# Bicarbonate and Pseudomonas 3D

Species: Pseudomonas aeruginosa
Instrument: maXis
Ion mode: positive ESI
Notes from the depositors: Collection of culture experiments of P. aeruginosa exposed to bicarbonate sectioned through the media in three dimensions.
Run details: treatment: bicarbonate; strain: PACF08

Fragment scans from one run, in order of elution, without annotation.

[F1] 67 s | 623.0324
strong (>30%): 167.9464 273.0149 289.9410 291.9346 309.9394 312.0497 312.9316 351.9592 373.9655 374.0243 413.9660 460.9472 475.9919 476.9899 539.0481 539.9207 540.0075 557.9902 558.0231 621.4184 623.0307
medium (5-30%): 332.1896 372.9179 395.9647 456.0015 461.8353 477.9845 541.0251

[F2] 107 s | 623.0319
strong (>30%): 145.0138 146.0593 270.9827 273.0284 285.9545 313.2134 321.2143 348.0661 359.2540 393.9663 445.1920 462.7291 463.9406 477.9987 501.6915 505.8898 514.7718 516.9298 517.8250 530.8286 540.0134 541.0059 542.0250 558.0236 564.9854 575.7568 604.1386 623.0275

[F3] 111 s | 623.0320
strong (>30%): 66.0243 174.0310 199.9830 289.9444 308.2201 341.2394 353.9459 380.8789 390.9808 415.8792 415.9805 454.8731 455.9780 456.9884 459.1736 462.0745 477.9787 507.4104 511.0482 513.6263 540.0178 540.7339 541.0113 558.0278 565.2115 612.7379 623.0303
medium (5-30%): 473.0605

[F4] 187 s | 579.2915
strong (>30%): 231.0977
medium (5-30%): 99.0586 110.0675 120.0829 136.0773 137.0894 145.0951 187.1113 189.0876 219.1572 231.0467 232.1004 233.1088 255.9775 303.1671 362.6981 394.1624 395.1578 411.2188 411.7209 419.0921 427.1223 478.2544 484.7446 485.7649 496.2609 527.7142 579.2962

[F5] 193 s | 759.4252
strong (>30%): 375.1908 432.2105 533.2542 759.4243
medium (5-30%): 127.0805 169.0484 171.0767 213.1461 218.0670 240.1261 256.1278 324.1709 339.1662 357.2111 374.2132 382.1801 385.2613 426.1943 427.2122 433.2075 493.2326 514.7583 516.8439 534.2616 548.8631 554.1942 717.3212 741.4412

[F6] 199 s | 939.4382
strong (>30%): 939.4441
medium (5-30%): 70.0975 102.0544 153.0524 317.9164 365.1627 394.4474 421.1781 429.2485 430.1880 465.1969 467.1862 512.5187 576.3010 578.2199 581.2255 589.4925 636.3326 727.2844 728.3004 733.4883 753.3839 789.3762 790.3840 802.4089 807.3925 921.4487 923.4222

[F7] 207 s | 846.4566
strong (>30%): 412.2922 634.3031 846.4553
medium (5-30%): 158.9637 214.1185 221.1096 228.1317 327.2098 329.1620 330.1569 426.2711 431.2030 440.2906 442.2390 444.0811 508.2528 521.2166 539.3605 590.9221 612.2856 616.2910 627.3792 635.4257 642.3491 654.3635 654.3968 670.3408 741.4254

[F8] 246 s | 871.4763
strong (>30%): 213.0895 316.1556 326.1734 443.2523 444.2526 871.4764
medium (5-30%): 226.2555 229.1212 230.1712 231.1744 298.1389 356.2572 429.2303 444.3951 445.2681 451.0110 498.2997 524.2584 527.2939 542.1957 554.2778 641.3202 701.4276 726.3975 736.3769 753.7933 754.3936 755.4015

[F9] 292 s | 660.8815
strong (>30%): 141.1009 272.1747 300.1703 413.2567
medium (5-30%): 86.0950 158.9936 172.1142 195.2161 225.0610 262.1519 273.1787 284.1877 296.2033 301.1712 375.2400 398.2819 414.2555 489.9308 497.9445 509.7906 510.3249 522.3005 522.3347 525.9480 526.3364 607.8517 621.3741 622.3502

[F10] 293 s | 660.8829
strong (>30%): 272.1749 300.1704
medium (5-30%): 86.0963 130.0678 132.0784 141.1025 159.0903 187.0872 227.1749 248.8091 255.1512 262.1463 273.1757 291.1169 301.1748 321.1998 368.0782 375.2338 413.2568 413.3475 414.2570 423.4943 436.8058 498.3546 522.3036 526.3383 603.3470 621.3720

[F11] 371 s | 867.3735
strong (>30%): 453.1694
medium (5-30%): 140.1410 268.2733 269.2607 295.1598 333.1649 361.6650 368.9480 429.0260 437.1995 453.2627 454.1700 455.1691 568.1831 595.8218 603.9424 624.1069 728.2379 771.0377
weak (<5%): 82.9394 162.1396 223.1625 433.1449 451.8470 526.1213 569.2877 582.2609 641.3364

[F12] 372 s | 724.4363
strong (>30%): 437.1936
medium (5-30%): 135.0742 167.8511 181.0520 277.1391 283.1677 309.1770 316.7266 335.2544 357.9850 360.8339 364.1681 369.2382 415.2227 419.0470 422.0063 430.3693 437.2667 438.1988 439.2031 442.9646 453.1796 470.0519 532.2761 552.1877 585.2529 591.4388 647.2750

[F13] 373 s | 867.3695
strong (>30%): 453.1663
medium (5-30%): 184.0708 208.0000 383.9031 401.2867 421.1452 437.1898 438.1965 438.2483 454.1717 454.2133 455.1559 455.1806 456.1641 464.9761 534.0754 542.6816 551.1179 559.6913 577.9092 589.0919 603.1709 607.5677 675.3418 684.6771 711.1633 721.2653 742.9014

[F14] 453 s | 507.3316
strong (>30%): 507.3297
medium (5-30%): 80.9708 96.9373 111.0477 123.1164 171.1373 175.0684 175.1104 182.8915 222.8776 223.2427 249.1948 277.1756 293.2165 306.1472 307.0243 331.1616 333.0996 336.3253 363.2166 367.3221 368.3107 369.3300 399.1274 421.2309 461.2769 467.1819 505.3127

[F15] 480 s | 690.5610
strong (>30%): 321.2415 392.3134 393.3172
medium (5-30%): 164.0893 222.8953 247.1031 247.2108 319.2184 320.1653 321.2084 322.1987 323.2442 330.1314 347.2507 363.2850 381.2553 382.2527 389.2669 393.0707 393.2497 395.1938 410.1993 434.8178 443.1932 479.1369 539.8145 622.6082 640.8282

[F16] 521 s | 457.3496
strong (>30%): 457.3488
medium (5-30%): 101.0668 105.0643 125.0695 139.0256 169.0483 171.1170 186.1019 200.1996 209.1571 245.0453 263.2476 264.0739 300.1704 335.1709 343.2321 345.3086 359.1483 362.2704 372.1778 374.2091 391.2838 395.3600 401.7012 413.3781 438.3610 454.4848 455.4969

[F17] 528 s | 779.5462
strong (>30%): 184.0744 185.0758 779.5496
medium (5-30%): 146.9814 175.1472 177.1092 180.1011 206.9091 222.1392 237.1227 281.2509 282.2852 306.1367 352.9368 359.1103 422.3125 424.9022 429.4913 445.2249 446.2237 560.4908 574.8929 585.2336 597.4827 607.3078 684.6716 721.4713 723.4897

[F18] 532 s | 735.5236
strong (>30%): 184.0737 735.5211
medium (5-30%): 86.0962 132.0399 185.0767 350.3024
weak (<5%): 66.0648 121.0324 168.0575 199.1774 212.2475 276.2535 327.1196 343.2399 345.2351 357.2865 375.2780 393.2628 442.4913 455.1666 464.3385 509.3386 569.2224 590.5364 591.5601 604.3198 732.5617 732.8060

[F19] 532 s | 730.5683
strong (>30%): 184.0735
medium (5-30%): 89.0591 131.0733 133.0872 136.0883 171.1354 177.1076 184.1135 190.9492 221.1394 232.9574 239.1477 255.2723 283.1716 321.2359 338.3119 351.2723 377.3075 391.2686 405.2974 589.4719 589.5159 633.4488 633.7640 713.5521 714.5524 727.5873 730.5697

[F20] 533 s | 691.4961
strong (>30%): 184.0730 691.5007
medium (5-30%): 99.0785 121.0981 197.0400 238.0977 243.7872 265.1802 293.1423 302.2373 313.1732 319.1801 335.2188 339.2011 353.2030 363.2137 368.8115 381.2574 383.2224 392.3075 421.3502 540.1899 560.8547 584.4228 623.5673 629.7075 676.3769 689.5458

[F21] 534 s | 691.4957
strong (>30%): 691.4978
medium (5-30%): 117.0527 184.0710 185.0755 287.2397 296.1613 297.2742 311.1481 321.2532 323.1872 333.2825 335.1563 347.2949 351.2479 365.2301 369.1964 375.2941 379.2771 407.3513 415.3080 520.5331 555.6453 555.7624 561.0467 632.9327 657.6280 689.4083 689.5081

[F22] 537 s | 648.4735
strong (>30%): 648.4709
medium (5-30%): 77.0922 98.9181 109.1040 116.0376 246.1604 276.0813 282.2853 301.1473 307.1462 321.2380 321.9910 335.2726 347.2095 349.2675 350.2707 351.2660 363.2423 367.1519 390.2973 485.1601 505.3914 512.3657 560.5051 603.3940 632.6274 643.5029 646.4774

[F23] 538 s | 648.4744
strong (>30%): 648.4784
medium (5-30%): 83.0862 159.0890 207.2068 214.8004 223.1300 224.0098 226.0942 227.1954 247.1189 257.0695 259.1260 265.2833 282.2755 301.1700 301.2079 310.1777 320.8971 334.2036 345.2052 350.2648 360.2227 366.2957 367.1712 376.2922 451.2898 463.2122 560.4867

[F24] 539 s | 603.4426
strong (>30%): 603.4433
medium (5-30%): 87.9218 105.0685 147.1159 164.9232 165.0969 178.1354 201.0247 202.0519 227.1326 233.2304 239.0830 294.1400 297.2436 299.1865 301.2115 323.1715 325.2634 327.2273 340.1533 343.3466 375.2983 380.1621 423.3801 506.7397 575.4230 601.4078 601.5131

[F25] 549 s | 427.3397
strong (>30%): 324.3261 427.3391
medium (5-30%): 96.0879 107.0871 121.1068 123.1144 130.1622 131.0710 133.1096 142.0774 144.0818 145.0665 147.0677 147.1183 199.0259 209.1573 251.1193 253.1551 254.2855 284.2228 326.3097 327.3173 329.1756 331.2525 347.3286 375.1983 387.0179 424.4561

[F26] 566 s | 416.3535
strong (>30%): 416.3542
medium (5-30%): 83.0881 95.0832 107.0850 109.1041 119.0896 120.1026 121.1068 123.0990 123.1188 124.0876 132.0925 148.1061 150.1378 167.0874 172.1133 173.0964 175.0713 176.9833 184.0750 264.2647 280.2556 291.2766 294.1673 301.2876 303.1812 398.3324 414.3708

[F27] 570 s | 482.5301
strong (>30%): 482.5299
medium (5-30%): 93.0741 116.0540 123.1142 135.1159 138.0569 141.0815 168.0675 169.0430 184.0709 196.1700 203.1806 205.1972 226.2503 227.1499 252.2068 254.2837 255.2909 282.2739 282.3132 299.2273 320.2635 337.3651 386.2669 408.4539 464.5187 475.5367 480.5125

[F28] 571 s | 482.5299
strong (>30%): 464.5205 482.5300
medium (5-30%): 101.0769 102.0726 118.0140 137.0988 177.1658 184.0712 184.2087 189.1598 219.0692 225.2135 226.2529 227.1987 254.2862 258.2802 268.2961 282.3126 283.3254 288.0931 369.3515 371.2929 422.4891 427.3322 439.3525 465.5238 479.4641 480.5338

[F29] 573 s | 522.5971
strong (>30%): 522.5959
medium (5-30%): 101.0748 118.0851 164.9256 184.0763 227.2044 242.2900 264.2741 265.2865 266.2782 267.1579 270.2795 283.2582 289.2004 299.9293 315.2993 318.8494 347.3320 349.3539 362.3233 431.1056 436.0707 441.3594 441.8930 478.4021 480.3214 481.2802 506.5659

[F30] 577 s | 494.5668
strong (>30%): 494.5661
medium (5-30%): 93.0683 95.0869 107.0911 137.0963 147.1181 149.1406 150.1229 165.1273 167.1385 169.1257 181.0200 184.0763 228.9364 231.1402 243.2872 268.3027 271.3261 287.1252 293.2437 318.0901 361.3250 380.3594 399.2903 418.2174 435.3072 450.3399 492.2960

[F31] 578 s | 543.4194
strong (>30%): 543.4207
medium (5-30%): 101.0708 109.0998 149.0761 149.1414 165.1171 175.0394 175.0973 209.0794 215.0888 231.1432 231.2037 261.2613 264.2870 265.2776 271.2508 287.1555 289.1631 307.2055 331.1254 345.3121 361.2381 374.1974 375.2787 440.0437 459.2248 495.2958 541.2935

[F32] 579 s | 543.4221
strong (>30%): 543.4182
medium (5-30%): 130.0964 131.0868 133.1087 151.0329 151.1893 165.1122 169.0355 171.0001 193.1585 207.0954 219.0632 246.1015 255.1705 256.2608 259.1934 270.2470 285.1987 291.2222 300.1637 311.0677 333.2016 338.3702 347.1544 451.2732 459.3531 495.3848 518.5988

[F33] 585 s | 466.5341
strong (>30%): 466.5323
medium (5-30%): 85.0985 97.0684 101.0668 121.1044 123.0812 126.9639 162.0966 163.1156 166.0840 169.0275 184.0736 199.0032 200.2417 208.1692 221.1834 223.1655 232.9145 238.1432 264.1545 285.2790 298.1349 299.2802 326.3071 422.2515 423.3170 456.2988 464.3592

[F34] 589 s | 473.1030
strong (>30%): 116.0544 172.1154 470.2808 471.1103 473.0998
medium (5-30%): 117.0549 128.1449 134.1127 150.1377 153.0033 166.0841 173.1204 181.1218 216.1456 227.0367 286.0345 309.2088 352.3176 363.3543 391.3600 399.4098 400.2285 403.3563 429.2951 429.3795 430.3326 471.2299 471.3470

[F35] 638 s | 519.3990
strong (>30%): 111.0602 121.1021 124.0874 130.1620 151.0815 152.0726 161.1362 178.1324 180.0770 215.0566 263.2269 278.2188 301.1351 348.2212 349.2086 350.2961 377.2563 391.2519 433.2605 441.3536 473.4095 480.5135 480.8568 504.4816 506.3361 516.3892 517.3589
medium (5-30%): 362.2775

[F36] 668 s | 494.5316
strong (>30%): 494.5317
medium (5-30%): 88.0747 89.0606 93.0704 101.0770 109.1001 116.1171 119.0832 124.0908 130.1260 143.9793 145.1025 169.0356 214.2156 242.2842 246.8194 256.2665 257.2611 270.2829 270.3272 271.2874 275.1282 285.9346 292.2444 386.3771 399.1918 430.3662 477.4773

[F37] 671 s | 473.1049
strong (>30%): 172.1161 471.1039 473.1019
medium (5-30%): 116.0560 124.0869 147.1184 161.0106 163.1134 165.1353 175.1108 177.0125 207.1328 239.1109 241.0883 273.1437 284.0186 286.0366 291.0394 335.2588 347.1807 369.3155 383.1488 395.1710 399.3403 427.2585 471.3265 471.3764 471.4504

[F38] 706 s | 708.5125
strong (>30%): 495.2689 551.3289 552.3333 607.3903 608.3933 663.4545 664.4550
medium (5-30%): 127.0470 135.0838 136.0860 148.9856 161.9906 184.0725 197.1935 295.0545 305.9392 439.2008 440.2155 496.2740 497.2717 518.9071 553.3442 609.3994 637.1565 660.6605 665.4667 706.4590 706.5341

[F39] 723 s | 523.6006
strong (>30%): 523.5977
medium (5-30%): 90.9747 101.0668 111.1190 116.9989 124.0911 124.9406 125.0931 125.1273 175.0921 179.1019 187.1093 211.0039 231.0225 235.0278 254.2853 270.3155 277.0401 282.3089 283.3157 301.1251 303.1671 336.8434 352.2430 369.8002 457.3697 461.4257 507.5989

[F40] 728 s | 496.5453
strong (>30%): 494.5675 496.5505
medium (5-30%): 84.0551 125.1011 137.0620 140.1628 208.9193 214.1171 219.1536 221.1045 238.1227 242.2909 255.0633 255.1776 256.2329 259.2902 268.0141 268.3020 275.1683 301.1622 339.0297 345.2766 391.3324 428.0280 448.4245 453.2952 478.5082 494.7184

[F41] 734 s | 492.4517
strong (>30%): 88.9986 101.0728 109.0854 125.0851 141.0934 142.0134 165.1300 207.2183 219.0837 240.2646 254.2789 259.1005 268.3029 271.3165 309.2368 313.2098 319.2933 330.1426 355.2376 387.4010 423.3636 429.4177 433.3191 434.3279 448.2799 449.2980 478.5588 490.3891

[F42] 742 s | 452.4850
strong (>30%): 452.4870
medium (5-30%): 81.0713 90.9788 95.0873 105.0769 109.1023 111.1151 123.0507 151.1481 155.1454 172.1696 208.1470 214.2597 226.2294 233.0822 237.1145 242.2877 251.1828 254.2877 256.2655 261.1434 274.7430 284.2905 334.3500 400.4524 416.2051 418.2312 437.4408

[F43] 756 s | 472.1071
strong (>30%): 116.0536 172.1163 286.0366 469.3816
medium (5-30%): 113.0975 130.0693 148.0819 149.0656 162.0690 165.9767 173.1177 174.1231 200.1295 205.0723 222.1277 263.1801 269.0394 273.9753 276.2271 287.1727 288.0323 302.1507 317.2828 347.3249 405.2271 411.7836 426.3055 470.5337

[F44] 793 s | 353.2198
strong (>30%): 148.0881 230.1405 270.0582
medium (5-30%): 52.0722 98.9852 101.0706 124.0842 125.0915 149.0676 159.0813 172.0902 184.0718 186.9893 190.0104 190.0871 197.0840 206.1663 214.1072 215.1177 231.1230 231.1460 254.1423 255.1350 265.2538 269.0452 271.0678 296.1575 311.1897

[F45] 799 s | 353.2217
strong (>30%): 124.0869 148.0875 230.1418
medium (5-30%): 72.9707 83.0561 90.0350 91.0545 121.0771 125.0030 130.9846 147.0967 147.1184 147.9707 149.0912 172.0864 173.0887 189.1148 190.0987 190.1218 199.1018 213.1159 229.1655 230.0118 231.1499 254.1419 288.1506 312.2646 313.2735
